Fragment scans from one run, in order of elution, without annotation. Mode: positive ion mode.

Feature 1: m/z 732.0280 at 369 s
102.044 48
117.064 7
124.053 49
133.056 100
146.061 31
155.064 22
168.068 9
177.072 52
199.079 7
221.088 12

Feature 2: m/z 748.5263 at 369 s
102.045 31
124.053 37
133.056 100
144.044 22
146.061 31
155.063 17
166.052 14
168.069 12
177.072 60
221.088 16

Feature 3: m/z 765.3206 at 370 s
102.082 38
124.098 38
131.088 6
133.105 100
146.114 29
155.121 20
168.130 10
175.120 6
177.137 53
221.169 12

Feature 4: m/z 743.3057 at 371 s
102.082 48
124.098 32
133.105 100
146.113 33
155.121 21
168.131 9
175.121 11
177.136 56
178.139 7
221.168 10

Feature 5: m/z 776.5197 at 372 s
102.107 36
124.129 37
131.121 7
133.138 100
146.150 30
155.159 18
168.172 9
175.163 7
177.180 51
221.224 11

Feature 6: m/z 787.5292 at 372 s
102.107 36
124.129 40
131.120 7
133.138 100
146.150 25
155.159 22
168.171 11
175.163 7
177.181 53
221.223 12

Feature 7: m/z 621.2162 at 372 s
102.107 50
117.136 5
124.128 43
133.138 100
134.141 6
146.150 25
155.159 18
177.180 43
221.223 7
540.214 6

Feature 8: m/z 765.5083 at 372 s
102.107 41
124.128 52
133.137 100
146.150 30
155.159 21
168.171 11
175.164 10
177.180 58
178.184 8
221.223 11

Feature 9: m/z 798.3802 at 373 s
102.086 38
117.112 7
124.104 44
133.111 100
146.120 30
155.127 21
168.137 10
177.145 51
199.162 7
221.178 11

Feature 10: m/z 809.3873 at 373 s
102.086 31
124.104 37
133.111 100
146.120 34
155.127 21
168.137 9
175.128 8
177.145 56
199.161 8
221.179 12

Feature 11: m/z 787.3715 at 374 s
102.086 39
117.113 7
124.103 42
133.110 100
146.120 30
155.127 16
168.138 13
175.127 7
177.145 48
221.179 12

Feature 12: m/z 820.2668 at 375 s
102.070 36
124.084 40
133.090 100
146.097 27
155.103 18
168.111 9
175.100 8
177.117 50
199.130 7
221.143 13

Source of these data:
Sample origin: Homo sapiens
Mass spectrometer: maXis
Preparation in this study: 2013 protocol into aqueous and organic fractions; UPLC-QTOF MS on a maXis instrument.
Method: aqueous extract, maXis
Material: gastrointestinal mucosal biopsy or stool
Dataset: Human dataset
Keywords: Human, Gastrointestinal tract
